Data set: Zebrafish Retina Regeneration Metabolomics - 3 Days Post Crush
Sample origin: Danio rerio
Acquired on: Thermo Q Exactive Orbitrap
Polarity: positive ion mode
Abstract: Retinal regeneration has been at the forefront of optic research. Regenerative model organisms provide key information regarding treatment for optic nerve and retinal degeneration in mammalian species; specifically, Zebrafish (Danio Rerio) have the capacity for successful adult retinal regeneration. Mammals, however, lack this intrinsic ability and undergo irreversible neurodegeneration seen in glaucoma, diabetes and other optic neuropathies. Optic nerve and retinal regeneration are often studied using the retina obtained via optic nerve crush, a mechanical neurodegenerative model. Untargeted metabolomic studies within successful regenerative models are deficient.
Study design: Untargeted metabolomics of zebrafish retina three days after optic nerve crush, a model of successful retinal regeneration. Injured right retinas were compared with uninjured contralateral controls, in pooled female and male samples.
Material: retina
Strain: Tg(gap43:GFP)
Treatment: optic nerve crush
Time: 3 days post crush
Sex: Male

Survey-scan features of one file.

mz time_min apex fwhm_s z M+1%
198.060 5.30 8.8e5 4 - -
159.113 5.30 6.1e5 8 - -
112.022 5.30 3.3e5 5 - -
270.315 5.30 2.7e5 39 - -
155.070 5.30 1.6e5 6 - -
214.034 5.31 1.5e6 3 - -
145.047 5.31 1.2e6 5 1 14
163.098 5.31 1.1e6 4 - -
113.030 5.31 8.4e5 4 - -
140.082 5.31 7.9e5 5 - -
112.896 5.31 6.6e5 3 - -
126.037 5.31 6.3e5 5 - -
80.050 5.31 5.5e5 4 - -
145.045 5.31 4.9e5 6 - -
173.081 5.31 4.5e5 70 - -
87.726 5.31 3.3e5 4 - -
107.048 5.31 3.2e5 6 - -
250.088 5.31 2.7e5 4 - -
87.729 5.31 2.4e5 6 - -
87.727 5.31 2.3e5 8 - -
168.077 5.31 2.3e5 4 - -
80.037 5.31 2.0e5 4 - -
206.067 5.31 1.8e5 8 - -
81.072 5.31 1.6e5 7 - -
87.724 5.31 1.6e5 12 - -
87.725 5.31 1.5e5 8 - -
220.178 5.31 1.3e5 12 - -
179.107 5.31 1.2e5 28 - -
166.951 5.33 2.5e6 21 - -
117.139 5.33 4.0e5 60 - -
168.949 5.33 3.9e5 20 - -
267.127 5.33 3.6e5 6 - -
789.559 5.33 2.9e5 14 - -
225.970 5.33 2.6e5 8 - -
87.728 5.33 2.2e5 5 - -
789.576 5.33 1.9e5 6 - -
279.093 5.33 1.5e5 16 - -
153.091 5.33 1.5e5 28 - -
323.225 5.35 5.6e5 6 - -
502.796 5.35 2.2e5 4 - -
150.058 5.37 1.8e6 8 - -
133.032 5.37 4.2e5 8 - -
155.075 5.37 3.7e5 8 - -
586.757 5.37 2.8e5 5 - -
86.909 5.37 2.1e5 6 - -
458.770 5.38 1.4e6 14 - -
84.912 5.38 3.1e5 6 - -
305.268 5.38 1.2e5 20 - -
138.091 5.40 2.6e6 4 1 9
542.731 5.40 1.9e6 13 1 7
626.692 5.40 4.8e5 12 - -
248.151 5.40 2.2e5 8 - -
282.120 5.40 1.3e5 4 - -
209.170 5.42 7.2e5 4 - -
710.654 5.42 4.1e5 12 1 11
173.057 5.42 3.9e5 10 - -
878.576 5.42 3.0e5 8 1 42
294.843 5.42 2.2e5 14 - -
962.538 5.42 2.1e5 8 1 35
299.198 5.42 1.9e5 12 1 20
351.099 5.42 1.8e5 12 1 21
313.214 5.42 1.6e5 12 1 26
350.122 5.42 1.4e5 4 - -
429.240 5.42 1.4e5 10 - -
187.073 5.42 1.3e5 10 - -
210.882 5.42 1.3e5 10 - -
255.063 5.44 1.0e6 13 1 13
138.103 5.44 7.7e5 3 - -
460.768 5.44 5.8e5 13 1 8
243.099 5.44 5.1e5 9 - -
374.808 5.44 4.7e5 15 - -
794.615 5.44 3.7e5 9 1 19
628.690 5.44 2.8e5 12 - -
158.118 5.44 2.6e5 6 - -
376.806 5.44 1.8e5 14 - -
152.022 5.44 1.8e5 18 - -
126.921 5.44 1.5e5 6 - -
179.093 5.44 1.4e5 5 - -
123.055 5.47 1.2e6 3 - -
115.087 5.47 8.2e5 8 1 6
153.042 5.47 4.1e5 7 - -
152.118 5.47 3.6e5 5 - -
160.097 5.47 1.3e5 7 - -
160.108 5.49 2.2e5 6 - -
109.076 5.51 1.0e6 5 - -
139.100 5.51 3.6e5 5 - -
293.053 5.52 2.0e6 5 1 12
182.081 5.52 1.2e6 7 1 9
134.081 5.52 4.7e5 10 - -
165.055 5.52 3.4e5 7 - -
136.076 5.52 2.1e5 7 - -
181.145 5.52 2.0e5 4 - -
281.107 5.54 2.0e6 5 1 13
274.131 5.54 9.4e5 4 1 12
171.005 5.54 6.4e5 5 - -
161.011 5.54 5.6e5 5 - -
133.050 5.54 4.2e5 7 - -
256.095 5.54 3.2e5 7 - -
124.053 5.54 2.3e5 7 - -
318.191 5.54 2.3e5 5 - -
